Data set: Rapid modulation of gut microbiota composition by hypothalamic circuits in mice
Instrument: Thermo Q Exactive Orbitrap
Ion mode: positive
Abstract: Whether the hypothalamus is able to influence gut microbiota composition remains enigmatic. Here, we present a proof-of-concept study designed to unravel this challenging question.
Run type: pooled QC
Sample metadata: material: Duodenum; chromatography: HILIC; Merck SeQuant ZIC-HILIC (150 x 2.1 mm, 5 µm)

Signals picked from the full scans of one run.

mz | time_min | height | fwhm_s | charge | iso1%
256.126 | 18.95 | 8.1e4 | 16 | - | -
130.134 | 19.00 | 1.2e5 | 13 | - | -
114.100 | 19.05 | 3.4e4 | 77 | - | -
158.922 | 19.05 | 2.9e4 | 128 | - | -
88.076 | 19.11 | 1.2e6 | 32 | - | -
156.149 | 19.11 | 8.1e4 | 16 | - | -
108.057 | 19.11 | 4.4e4 | 29 | - | -
234.956 | 19.11 | 3.3e4 | 199 | - | -
74.060 | 19.16 | 7.8e5 | 64 | - | -
137.046 | 19.16 | 6.1e5 | 54 | - | -
141.113 | 19.16 | 5.8e5 | 45 | - | -
150.058 | 19.16 | 5.1e5 | 19 | - | -
84.057 | 19.16 | 3.7e5 | 16 | - | -
94.053 | 19.16 | 3.6e5 | 148 | - | -
114.062 | 19.16 | 1.2e5 | 135 | - | -
114.063 | 19.16 | 1.0e5 | 93 | - | -
158.964 | 19.16 | 9.1e4 | 193 | - | -
135.003 | 19.16 | 6.3e4 | 167 | - | -
142.939 | 19.16 | 5.1e4 | 203 | - | -
82.053 | 19.16 | 4.9e4 | 48 | - | -
183.965 | 19.16 | 3.4e4 | 80 | - | -
60.081 | 19.21 | 2.2e5 | 129 | - | -
109.076 | 19.21 | 8.1e4 | 19 | - | -
77.043 | 19.21 | 3.4e4 | 42 | - | -
181.899 | 19.21 | 3.2e4 | 186 | - | -
144.149 | 19.37 | 6.0e4 | 13 | - | -
96.057 | 19.37 | 3.9e4 | 55 | - | -
243.941 | 19.37 | 3.2e4 | 196 | - | -
172.152 | 19.54 | 5.6e4 | 624 | - | -
143.154 | 19.54 | 3.1e4 | 13 | - | -
142.948 | 19.59 | 1.1e5 | 199 | - | -
161.165 | 19.59 | 6.6e4 | 19 | - | -
156.138 | 19.59 | 6.0e4 | 856 | - | -
79.021 | 19.59 | 4.1e4 | 106 | - | -
246.181 | 19.59 | 3.6e4 | 16 | - | -
137.046 | 19.65 | 6.1e5 | 29 | - | -
61.040 | 19.65 | 3.1e5 | 19 | - | -
60.045 | 19.65 | 1.7e5 | 35 | - | -
61.029 | 19.65 | 1.4e5 | 393 | - | -
104.107 | 19.70 | 8.5e5 | 16 | 1 | 4
123.055 | 19.70 | 8.2e5 | 312 | 1 | 7
79.990 | 19.70 | 5.7e5 | 71 | - | -
171.149 | 19.70 | 5.1e5 | 768 | - | -
84.057 | 19.70 | 3.6e5 | 45 | - | -
173.078 | 19.70 | 3.1e5 | 496 | - | -
69.045 | 19.70 | 2.3e5 | 393 | - | -
62.060 | 19.70 | 2.3e5 | 67 | - | -
192.944 | 19.70 | 2.2e5 | 109 | - | -
121.974 | 19.70 | 5.6e4 | 119 | - | -
139.087 | 19.70 | 5.4e4 | 344 | - | -
227.925 | 19.70 | 5.0e4 | 64 | - | -
138.055 | 19.70 | 4.0e4 | 274 | - | -
160.133 | 19.70 | 3.8e4 | 157 | - | -
152.107 | 19.70 | 3.6e4 | 370 | - | -
96.922 | 19.70 | 3.5e4 | 74 | - | -
81.026 | 19.70 | 3.4e4 | 29 | - | -
81.065 | 19.70 | 3.3e4 | 48 | - | -
114.034 | 19.70 | 3.3e4 | 58 | - | -
167.922 | 19.70 | 3.1e4 | 148 | - | -
758.567 | 19.70 | 3.1e4 | 106 | - | -
204.123 | 19.70 | 2.9e4 | 80 | - | -
141.113 | 19.75 | 5.2e5 | 80 | - | -
150.058 | 19.75 | 4.3e5 | 148 | - | -
277.922 | 19.75 | 4.8e4 | 93 | - | -
250.903 | 19.75 | 4.4e4 | 87 | - | -
230.915 | 19.75 | 3.2e4 | 58 | - | -
218.981 | 19.75 | 2.9e4 | 77 | - | -
165.925 | 19.81 | 9.9e4 | 116 | - | -
199.917 | 19.81 | 3.8e4 | 135 | - | -
293.895 | 19.81 | 2.9e4 | 90 | - | -
131.129 | 19.86 | 8.6e5 | 16 | 1 | 5
83.058 | 19.86 | 2.9e5 | 22 | - | -
110.060 | 19.91 | 1.2e5 | 77 | - | -
89.079 | 19.91 | 5.9e4 | 592 | - | -
126.091 | 19.91 | 4.3e4 | 338 | - | -
164.920 | 19.91 | 3.1e4 | 183 | - | -
266.877 | 19.91 | 2.9e4 | 26 | - | -
208.918 | 19.97 | 8.0e4 | 87 | - | -
113.084 | 20.02 | 6.0e4 | 13 | - | -
136.087 | 20.02 | 5.0e4 | 22 | - | -
188.176 | 20.07 | 8.0e5 | 16 | 1 | 10
134.063 | 20.07 | 1.0e5 | 52 | - | -
96.057 | 20.07 | 4.3e4 | 32 | - | -
134.069 | 20.07 | 3.8e4 | 16 | - | -
84.062 | 20.07 | 3.5e4 | 26 | - | -
103.123 | 20.13 | 1.0e5 | 16 | - | -
215.980 | 20.13 | 3.7e4 | 180 | - | -
61.040 | 20.23 | 2.6e5 | 35 | - | -
164.107 | 20.23 | 3.6e4 | 161 | - | -
236.907 | 20.23 | 2.9e4 | 287 | - | -
74.060 | 20.29 | 8.4e5 | 77 | - | -
137.046 | 20.29 | 5.6e5 | 45 | - | -
79.990 | 20.29 | 5.3e5 | 77 | - | -
84.057 | 20.29 | 3.3e5 | 35 | - | -
194.118 | 20.29 | 2.2e5 | 936 | - | -
136.062 | 20.29 | 1.8e5 | 55 | - | -
60.045 | 20.29 | 1.7e5 | 61 | - | -
158.096 | 20.29 | 1.2e5 | 592 | - | -
238.099 | 20.29 | 7.8e4 | 438 | - | -
108.057 | 20.29 | 4.4e4 | 32 | - | -
96.044 | 20.34 | 2.0e5 | 556 | - | -
125.986 | 20.34 | 1.3e5 | 13 | - | -
251.185 | 20.34 | 3.1e4 | 210 | - | -
82.048 | 20.39 | 5.7e5 | 51 | - | -
181.988 | 20.39 | 1.7e5 | 22 | - | -
159.149 | 20.39 | 1.4e5 | 16 | - | -
196.004 | 20.39 | 4.1e4 | 29 | - | -
74.099 | 20.39 | 3.0e4 | 42 | - | -
142.097 | 20.45 | 6.3e4 | 26 | - | -
198.011 | 20.45 | 3.0e4 | 51 | - | -
83.080 | 20.50 | 1.1e5 | 35 | - | -
224.971 | 20.50 | 2.9e4 | 71 | - | -
129.139 | 20.56 | 1.2e5 | 26 | - | -
227.034 | 20.56 | 1.1e5 | 45 | - | -
186.019 | 20.56 | 9.6e4 | 48 | - | -
251.990 | 20.56 | 6.9e4 | 64 | - | -
222.055 | 20.56 | 5.8e4 | 42 | - | -
207.989 | 20.56 | 5.2e4 | 45 | - | -
255.944 | 20.56 | 3.4e4 | 29 | - | -
200.034 | 20.56 | 3.0e4 | 45 | - | -
152.947 | 20.56 | 2.9e4 | 55 | - | -
181.028 | 20.61 | 6.3e5 | 42 | 1 | 6
137.046 | 20.61 | 5.2e5 | 19 | - | -
208.039 | 20.61 | 4.9e5 | 42 | 1 | 7
225.029 | 20.61 | 3.6e5 | 61 | 1 | 8
193.974 | 20.61 | 3.3e5 | 45 | - | -
184.003 | 20.61 | 2.6e5 | 48 | - | -
60.081 | 20.61 | 2.5e5 | 168 | - | -
125.986 | 20.61 | 2.2e5 | 35 | - | -
66.034 | 20.61 | 2.1e5 | 119 | - | -
61.029 | 20.61 | 1.3e5 | 64 | - | -
102.034 | 20.61 | 1.1e5 | 42 | - | -
210.964 | 20.61 | 9.3e4 | 58 | - | -
296.970 | 20.61 | 7.3e4 | 26 | - | -
220.934 | 20.61 | 7.2e4 | 48 | - | -
186.007 | 20.61 | 7.2e4 | 35 | - | -
139.018 | 20.61 | 7.2e4 | 42 | - | -
312.942 | 20.61 | 6.9e4 | 45 | - | -
313.960 | 20.61 | 6.4e4 | 22 | - | -
171.006 | 20.61 | 6.3e4 | 42 | - | -
140.001 | 20.61 | 6.1e4 | 42 | - | -
213.018 | 20.61 | 5.5e4 | 39 | - | -
203.009 | 20.61 | 3.7e4 | 64 | - | -
222.998 | 20.61 | 3.3e4 | 71 | - | -
339.903 | 20.61 | 2.8e4 | 39 | - | -
76.039 | 20.66 | 7.1e5 | 45 | - | -
122.547 | 20.66 | 9.0e4 | 39 | - | -
268.980 | 20.66 | 8.2e4 | 81 | - | -
237.924 | 20.66 | 3.9e4 | 58 | - | -
329.933 | 20.66 | 3.7e4 | 74 | - | -
244.035 | 20.66 | 3.5e4 | 71 | - | -
183.945 | 20.66 | 2.9e4 | 68 | - | -
91.095 | 20.77 | 6.2e4 | 685 | - | -
151.096 | 20.88 | 2.5e5 | 540 | - | -
155.093 | 20.88 | 5.6e4 | 19 | - | -
241.961 | 20.88 | 4.9e4 | 68 | - | -
137.046 | 20.93 | 5.9e5 | 55 | - | -
61.040 | 20.93 | 2.5e5 | 26 | - | -
82.053 | 20.93 | 5.8e4 | 93 | - | -
230.211 | 20.93 | 3.5e4 | 210 | - | -
115.069 | 20.98 | 5.4e5 | 48 | - | -
128.107 | 20.98 | 1.1e5 | 846 | - | -
97.040 | 20.98 | 8.3e4 | 824 | - | -
96.057 | 20.98 | 4.3e4 | 26 | - | -
227.954 | 20.98 | 3.5e4 | 71 | - | -
110.060 | 21.04 | 1.3e5 | 152 | - | -
62.060 | 21.14 | 2.1e5 | 55 | - | -
83.081 | 21.14 | 1.2e5 | 32 | - | -
81.026 | 21.14 | 3.0e4 | 23 | - | -
61.040 | 21.20 | 2.5e5 | 39 | - | -
136.062 | 21.20 | 1.8e5 | 32 | - | -
114.062 | 21.20 | 8.2e4 | 45 | - | -
190.126 | 21.20 | 4.0e4 | 190 | - | -
144.138 | 21.20 | 3.3e4 | 531 | - | -
140.093 | 21.20 | 3.0e4 | 412 | - | -
74.060 | 21.25 | 7.6e5 | 226 | - | -
141.113 | 21.25 | 5.1e5 | 48 | - | -
84.057 | 21.25 | 3.3e5 | 16 | - | -
60.045 | 21.25 | 1.8e5 | 55 | - | -
61.029 | 21.25 | 1.4e5 | 91 | - | -
108.057 | 21.25 | 5.5e4 | 39 | - | -
172.133 | 21.25 | 4.4e4 | 293 | - | -
170.117 | 21.25 | 3.4e4 | 460 | - | -
150.091 | 21.25 | 2.9e4 | 299 | - | -
140.107 | 21.30 | 3.8e4 | 473 | - | -
95.063 | 21.30 | 3.3e4 | 103 | - | -
114.072 | 21.36 | 5.8e4 | 139 | - | -
108.057 | 21.41 | 6.0e4 | 42 | - | -
180.102 | 21.41 | 3.0e4 | 344 | - | -
82.048 | 21.52 | 6.2e5 | 45 | - | -
79.990 | 21.52 | 5.7e5 | 42 | - | -
84.057 | 21.52 | 3.5e5 | 26 | - | -
124.076 | 21.52 | 8.9e4 | 656 | - | -
114.062 | 21.52 | 8.8e4 | 71 | - | -
125.107 | 21.52 | 7.1e4 | 434 | - | -
95.057 | 21.52 | 3.3e4 | 77 | - | -
76.039 | 21.58 | 5.3e5 | 26 | - | -
90.977 | 21.58 | 1.4e5 | 576 | - | -
96.057 | 21.58 | 3.5e4 | 19 | - | -
83.058 | 21.79 | 2.9e5 | 39 | - | -
